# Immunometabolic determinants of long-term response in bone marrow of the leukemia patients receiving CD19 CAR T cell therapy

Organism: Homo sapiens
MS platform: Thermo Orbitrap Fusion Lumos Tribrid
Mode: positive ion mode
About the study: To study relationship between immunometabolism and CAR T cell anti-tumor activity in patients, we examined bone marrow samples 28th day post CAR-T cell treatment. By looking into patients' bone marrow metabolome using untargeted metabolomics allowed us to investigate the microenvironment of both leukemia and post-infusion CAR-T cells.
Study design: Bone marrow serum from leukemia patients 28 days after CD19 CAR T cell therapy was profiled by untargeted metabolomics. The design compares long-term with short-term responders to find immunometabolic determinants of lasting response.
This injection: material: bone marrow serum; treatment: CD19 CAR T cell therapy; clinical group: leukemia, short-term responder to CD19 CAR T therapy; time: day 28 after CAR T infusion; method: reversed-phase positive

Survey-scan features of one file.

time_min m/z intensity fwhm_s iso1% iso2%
5.97 316.037 2.9e6 3 14 -
5.97 423.154 2.9e6 3 23 -
5.97 283.127 2.8e6 2 19 -
5.97 267.152 2.8e6 3 - -
5.97 201.580 2.2e6 2 - -
5.97 277.052 2.2e6 3 - -
5.97 288.042 2.0e6 3 - -
5.97 209.070 1.9e6 3 - -
5.97 284.127 1.7e6 2 31 -
5.97 199.074 1.5e6 3 - -
5.97 146.543 1.5e6 4 - -
5.97 282.623 1.4e6 2 - -
5.97 327.100 1.3e6 2 - -
5.97 271.039 1.2e6 3 - -
5.97 203.076 1.2e6 3 - -
5.97 440.138 1.1e6 2 - -
5.97 394.132 1.1e6 2 - -
5.97 192.098 1.1e6 3 - -
5.97 194.093 9.7e5 3 - -
5.97 176.067 9.1e5 3 - -
5.97 172.111 8.6e5 3 - -
5.97 395.139 7.4e5 2 - -
5.97 421.159 6.5e5 2 - -
5.97 448.158 6.3e5 2 - -
5.98 483.175 4.9e6 2 23 -
5.98 134.553 3.9e6 4 - -
5.98 220.573 2.7e6 3 - -
5.98 146.061 2.6e6 3 - -
5.98 201.080 2.4e6 3 - -
5.98 251.052 1.9e6 4 - -
5.98 278.051 1.9e6 3 - -
5.98 142.539 1.8e6 4 - -
5.98 287.083 1.4e6 4 - -
5.98 199.093 1.3e6 3 - -
5.98 138.072 1.3e6 3 - -
5.98 439.125 1.2e6 3 - -
5.98 125.548 1.2e6 4 - -
5.98 253.048 1.2e6 3 - -
5.98 126.563 1.0e6 4 - -
5.98 415.144 1.0e6 3 - -
5.98 143.558 1.0e6 3 - -
5.98 231.093 9.7e5 3 - -
5.98 233.089 9.5e5 3 - -
5.98 133.534 7.9e5 4 - -
5.98 447.158 7.3e5 2 - -
5.98 379.167 6.7e5 2 - -
5.99 255.066 1.6e6 4 - -
5.99 158.118 6.8e5 2 - -
6.00 325.152 2.4e6 3 - -
6.00 378.209 9.2e5 4 36 -
6.01 709.935 4.6e6 3 - -
6.01 710.079 4.4e6 2 - -
6.01 828.090 3.4e6 2 - -
6.01 709.792 3.2e6 2 - -
6.01 827.923 2.9e6 2 131 -
6.01 710.222 2.6e6 2 - -
6.01 710.365 1.8e6 2 - -
6.01 621.319 1.2e6 2 - -
6.01 828.758 1.0e6 2 - -
6.01 621.445 9.7e5 2 - -
6.01 621.570 9.4e5 2 - -
6.01 993.506 8.7e5 2 - -
6.01 710.508 7.6e5 2 - -
6.01 621.194 7.2e5 2 - -
6.01 993.707 6.9e5 2 - -
6.01 993.306 6.5e5 2 - -
6.01 993.907 6.4e5 2 - -
6.02 261.145 4.2e6 2 10 -
6.02 828.424 2.4e6 3 - -
6.02 709.649 9.8e5 2 67 -
6.02 827.756 8.8e5 2 - -
6.03 126.136 1.0e6 9 - -
6.03 114.091 8.4e5 3 - -
6.04 125.987 1.6e6 4 - -
6.04 300.156 9.2e5 2 - -
6.05 127.095 2.5e6 3 - -
6.05 113.964 2.0e6 7 - -
6.08 140.982 1.2e6 5 - -
6.11 130.008 1.1e6 14 - -
6.11 141.959 7.4e5 9 - -
6.12 467.177 2.3e6 2 20 -
6.12 246.170 1.7e6 3 - -
6.12 140.982 1.0e6 6 - -
6.13 296.070 5.4e6 2 10 4
6.13 162.998 4.4e6 51 - -
6.13 472.102 3.3e6 2 20 -
6.13 283.175 2.1e6 3 15 -
6.13 300.202 1.7e6 3 16 5
6.13 128.951 1.2e6 12 - -
6.13 143.040 1.2e6 19 - -
6.13 305.157 1.0e6 3 16 -
6.13 328.233 7.5e5 3 - -
6.14 316.212 4.9e6 3 16 -
6.14 149.967 9.8e5 69 - -
6.14 126.136 9.5e5 2 - -
6.14 141.959 8.2e5 66 - -
6.14 130.966 6.6e5 4 - -
6.15 146.060 7.6e5 3 - -
6.16 295.129 3.0e6 2 16 -
6.16 270.054 1.2e6 2 - -
6.17 364.167 1.4e6 3 - -
6.17 322.083 7.9e5 3 - -
6.17 131.162 7.0e5 9 - -
6.18 246.170 1.9e6 3 14 -
6.18 336.136 7.8e5 3 17 -
6.18 318.191 6.3e5 3 - -
6.19 126.136 1.2e6 3 - -
6.19 300.199 1.8e6 2 37 -
6.19 170.081 1.4e6 3 - -
6.19 599.391 9.7e5 2 38 -
6.19 124.076 7.3e5 3 - -
6.19 190.050 7.2e5 2 - -
6.20 584.116 8.8e5 2 - -
6.20 584.317 6.9e5 2 - -
6.21 715.562 6.8e5 2 - -
6.22 614.315 1.1e6 2 22 -
6.22 261.098 8.0e5 3 - -
6.22 275.114 7.0e5 2 - -
6.23 113.964 2.1e6 5 - -
6.23 125.986 1.5e6 18 - -
6.23 272.186 6.4e5 2 - -
6.24 572.512 4.8e6 3 17 -
6.24 573.313 2.2e6 4 - -
6.24 536.271 1.3e6 2 27 -
6.24 348.135 1.1e6 4 18 -
6.24 130.008 1.1e6 9 - -
6.24 128.951 1.1e6 3 - -
6.24 126.136 9.5e5 3 - -
6.24 114.091 9.4e5 9 - -
6.25 573.113 3.8e6 3 - -
6.25 715.638 3.7e6 3 47 -
6.25 715.387 2.5e6 2 104 -
6.26 704.158 5.4e6 2 3 -
6.26 703.958 4.4e6 3 17 -
6.26 704.358 3.5e6 2 - -
6.26 879.945 2.7e6 3 12 -
6.26 703.757 2.5e6 2 44 -
6.26 879.694 2.4e6 2 67 -
6.26 213.160 2.2e6 2 9 -
6.26 704.559 1.8e6 4 - -
6.26 879.444 1.4e6 2 82 -
6.26 766.408 6.5e5 2 61 -
6.27 318.161 3.2e6 4 21 -
6.28 344.228 2.7e6 3 15 -
6.28 327.201 1.2e6 3 - -
6.28 349.183 6.4e5 2 - -
6.29 539.270 5.1e6 2 54 -
6.29 140.982 9.1e5 16 - -
6.31 307.140 3.3e6 2 13 -
6.31 508.667 1.2e6 2 - -
6.31 508.467 1.0e6 2 - -
6.31 143.062 9.5e5 17 - -
6.31 576.109 6.5e5 2 - -
6.32 614.781 2.9e6 2 52 -
6.32 423.506 2.5e6 2 64 -
6.32 634.755 2.2e6 2 67 -
6.32 415.512 2.0e6 2 57 -
6.32 420.835 1.5e6 2 - -
6.32 420.500 1.1e6 2 - -
6.32 410.850 1.1e6 2 - -
6.32 126.136 9.7e5 7 - -
6.32 622.765 9.5e5 2 73 -
6.32 358.207 6.7e5 2 - -
6.32 630.749 6.6e5 2 - -
6.32 625.773 6.3e5 2 - -
6.33 178.289 8.0e5 2 - -
6.34 537.880 1.3e6 2 - -
6.34 1020.509 9.5e5 2 59 -
6.34 645.331 8.4e5 3 - -
6.34 538.482 8.0e5 2 - -
6.34 500.272 7.9e5 3 - -
6.34 672.350 7.5e5 2 - -
6.34 353.491 6.7e5 2 57 -
6.34 361.484 6.4e5 3 - -
6.35 768.849 3.7e6 2 78 -
6.35 538.081 1.5e6 2 - -
6.35 538.282 1.3e6 2 - -
6.36 125.060 1.2e6 3 - -
6.37 248.222 2.2e6 3 - -
6.37 125.986 1.4e6 7 - -
6.37 128.951 1.2e6 7 - -
6.39 539.270 1.6e6 2 65 -
6.40 489.223 4.9e6 3 90 -
6.40 744.321 4.6e6 2 80 -
6.40 503.862 3.0e6 3 81 -
6.40 501.872 2.9e6 2 93 -
6.40 506.860 2.3e6 2 111 -
6.40 755.289 2.3e6 2 57 -
6.40 178.287 1.8e6 4 - -
6.40 752.305 1.2e6 3 104 -
6.40 759.787 1.2e6 3 93 -
6.40 497.211 1.1e6 3 100 -
6.40 509.865 9.6e5 2 - -
6.41 178.290 3.0e6 2 - -
6.41 388.254 2.4e6 2 - -
6.41 393.209 1.5e6 2 - -
6.41 491.335 1.0e6 2 - -
6.41 371.228 6.7e5 2 - -
6.42 257.162 1.8e6 3 - -
6.42 940.694 1.8e6 3 - -
6.42 189.997 7.5e5 62 - -
6.43 130.050 1.3e6 2 - -
6.44 287.100 2.8e6 3 - -
6.44 143.040 1.3e6 17 - -
6.45 252.035 3.6e6 2 - -
6.45 154.086 2.5e6 2 - -
6.45 113.964 2.2e6 8 - -
6.45 608.642 1.2e6 2 73 -
6.45 405.114 1.1e6 2 - -
6.45 251.070 7.4e5 2 - -
6.45 146.552 7.4e5 2 - -
6.45 160.133 7.1e5 2 - -
6.46 378.146 2.7e6 3 22 -
6.46 130.008 1.1e6 7 - -
6.46 446.137 9.0e5 2 - -
6.46 951.405 8.9e5 2 - -
6.46 138.091 7.3e5 6 - -
6.48 212.118 8.8e5 2 - -
6.48 123.040 7.3e5 71 - -
6.50 749.382 1.5e6 2 41 -
6.50 130.008 1.1e6 11 - -
6.50 765.341 7.9e5 2 - -
6.50 140.982 7.7e5 6 - -
6.50 187.054 2.7e6 3 - -
6.50 819.823 2.5e6 2 74 -
6.50 552.207 1.6e6 2 65 -
6.50 557.195 1.6e6 2 92 -
6.50 839.797 1.5e6 2 88 -
6.50 560.200 1.5e6 2 74 -
6.50 126.136 1.0e6 5 - -
6.50 305.125 9.5e5 2 - -
6.50 835.289 8.7e5 3 105 -
6.50 827.806 8.6e5 2 69 -
6.51 432.280 2.9e6 3 23 -
6.51 840.759 1.3e6 3 130 -
6.51 415.254 7.3e5 3 - -
6.53 202.217 3.4e6 3 13 -
6.53 446.086 2.3e6 3 16 -
6.53 215.125 1.4e6 6 10 -
6.53 515.879 9.2e5 3 74 -
6.54 837.362 1.1e6 2 33 -
6.55 988.749 2.2e6 2 - -
6.55 988.499 2.2e6 2 65 -
6.55 712.015 1.4e6 2 - -
6.55 989.250 1.1e6 2 - -
6.55 120.081 7.9e5 2 - -
6.55 988.247 7.5e5 3 - -
6.55 854.417 7.5e5 2 - -
6.56 452.074 3.7e6 3 20 -
6.56 200.201 1.4e6 4 13 -
6.56 447.118 1.2e6 2 - -
6.56 492.019 9.1e5 3 35 17
6.56 412.081 7.8e5 3 - -
6.56 446.260 6.7e5 2 - -
6.56 711.848 6.5e5 3 166 -
6.57 651.299 2.2e6 2 31 -
6.57 759.844 2.1e6 2 80 -
6.58 702.178 5.1e6 2 31 -
6.58 843.213 4.9e6 2 - -
6.58 842.411 2.5e6 2 83 -
6.58 1053.263 2.2e6 2 - -
6.58 602.440 2.2e6 2 - -
6.58 602.297 2.0e6 2 - -
6.58 1053.012 1.8e6 2 97 -
6.58 602.583 1.6e6 2 - -
6.58 602.154 1.6e6 2 - -
6.58 1053.763 1.3e6 2 - -
6.58 602.010 9.3e5 2 - -
6.58 602.726 7.7e5 2 - -
6.60 138.986 7.9e5 3 - -
6.61 113.964 2.1e6 4 - -
6.61 125.986 1.4e6 4 - -
6.61 307.140 1.3e6 2 13 -
6.61 1091.426 1.1e6 3 63 17
6.61 183.102 7.5e5 8 - -
6.62 476.306 3.2e6 2 24 -
6.62 126.136 1.0e6 22 - -
6.63 128.951 1.3e6 13 - -
6.63 334.047 9.6e5 2 - -
6.63 560.114 7.8e5 3 25 -
6.65 529.707 8.9e5 2 45 -
6.65 134.060 8.1e5 4 - -
6.65 1058.404 7.9e5 2 54 -
6.66 304.056 6.7e5 2 - -
6.67 120.081 2.9e6 2 11 -
6.67 169.086 1.5e6 8 10 -
6.67 465.234 9.4e5 2 - -
6.67 829.335 7.7e5 2 - -
6.68 318.191 9.8e5 6 16 -
6.68 218.212 8.3e5 3 - -
6.69 597.767 1.0e6 2 62 -
6.70 992.003 1.8e6 3 72 -
6.70 992.755 8.2e5 3 - -
6.71 245.136 2.7e6 3 - -
6.71 520.333 2.7e6 2 24 -
6.71 1050.473 2.7e6 2 50 18
6.71 992.253 1.7e6 3 - -
6.71 223.154 1.5e6 3 - -
6.71 268.212 1.2e6 3 - -
6.71 991.752 8.1e5 3 - -
6.72 285.006 1.0e6 2 - -
6.72 251.175 9.3e5 2 - -
6.72 283.008 8.6e5 2 - -
6.72 265.981 6.7e5 2 - -
6.72 202.217 6.4e5 3 - -
6.73 113.964 2.1e6 6 - -
6.73 822.827 1.6e6 2 - -
6.73 822.970 1.1e6 2 - -
6.73 822.683 1.1e6 2 - -
6.73 959.796 9.9e5 2 - -
6.73 944.363 9.8e5 3 43 -
6.73 822.540 8.5e5 2 - -
6.73 823.113 8.0e5 2 - -
6.73 959.629 6.7e5 2 109 -
6.74 352.166 1.6e6 2 21 -
6.74 467.131 9.5e5 2 - -
6.75 655.281 4.8e6 2 61 -
6.75 260.186 3.5e6 2 14 -
6.75 864.409 2.5e6 2 45 -
6.75 125.986 1.3e6 5 - -
6.75 1309.551 9.5e5 2 56 -
6.77 372.259 7.0e5 4 18 -
6.78 564.359 2.3e6 2 25 -
6.78 430.244 1.2e6 3 - -
6.78 270.105 8.6e5 2 - -
6.79 113.964 2.1e6 5 - -
6.79 857.470 9.7e5 2 - -
6.79 857.270 9.7e5 2 - -
6.79 714.560 8.9e5 2 - -
6.79 952.521 8.6e5 3 - -
6.79 779.610 8.5e5 3 - -
6.79 857.570 8.3e5 2 - -
6.79 779.792 7.9e5 2 - -
6.79 952.410 6.6e5 3 119 -
6.79 779.519 6.3e5 3 - -
6.80 296.070 4.9e6 2 9 -
6.80 472.102 4.2e6 2 19 -
6.80 489.129 2.3e6 2 22 -
6.80 971.373 2.1e6 3 46 16
6.80 486.191 1.2e6 3 52 -
6.80 304.212 1.1e6 3 - -
6.80 494.084 1.1e6 2 - -
6.80 454.092 7.3e5 2 - -
6.81 128.951 1.3e6 68 - -
6.81 145.035 9.3e5 52 - -
6.81 272.186 7.9e5 3 - -
6.82 113.964 2.1e6 5 - -
6.82 394.197 6.9e5 2 - -
6.83 742.304 1.4e6 2 - -
6.86 284.207 1.9e6 3 - -
6.86 608.385 1.6e6 2 29 -
6.87 560.114 6.4e5 3 - -
6.89 761.382 2.9e6 2 45 12
6.89 381.195 9.1e5 3 - -
6.90 857.330 2.0e6 2 44 -
6.90 429.169 1.1e6 2 44 -
6.90 730.782 7.0e5 3 71 -
6.90 453.344 6.7e5 2 - -
6.91 145.035 9.4e5 7 - -
6.92 652.412 7.8e5 3 - -
6.93 1401.636 6.9e5 3 - -
6.93 1401.969 6.3e5 3 - -
6.94 162.998 3.5e6 33 - -
6.94 315.134 6.9e5 2 - -
6.94 484.116 2.8e6 3 20 -
6.94 125.986 1.3e6 10 - -
6.94 123.080 9.6e5 47 - -
6.94 109.065 6.6e5 5 - -
6.95 126.136 1.0e6 6 - -
6.96 167.013 6.9e5 80 - -
6.97 237.149 1.3e6 3 17 -
6.97 601.266 1.2e6 3 33 -
6.97 139.075 1.1e6 4 - -
7.00 139.988 7.2e5 49 - -
7.02 301.119 1.2e6 3 - -
7.02 319.129 1.0e6 3 - -
7.02 154.990 8.0e5 78 - -
7.04 1325.526 4.2e6 2 68 28
7.04 239.092 3.8e6 2 - -
7.04 682.241 2.8e6 2 63 -
7.04 689.724 1.4e6 2 122 -
7.04 674.255 1.3e6 2 65 -
7.04 793.408 1.0e6 3 143 -
7.04 694.231 9.0e5 2 87 -
7.04 675.250 7.9e5 2 67 -
7.04 336.116 6.7e5 2 - -
7.04 1347.507 6.4e5 2 75 -
7.05 386.275 8.2e5 5 19 -
7.07 956.118 1.2e6 2 - -
7.07 955.717 7.0e5 2 35 -
7.08 542.149 3.9e6 2 25 -
7.08 796.766 1.6e6 2 55 -
7.08 126.091 1.3e6 3 - -
7.08 797.100 1.1e6 2 - -
7.08 796.599 9.6e5 2 137 -
7.08 955.918 8.6e5 2 - -
7.08 956.318 7.2e5 2 - -
7.08 797.434 6.3e5 2 - -
7.09 312.065 1.5e6 2 - -
7.09 206.081 1.0e6 3 - -
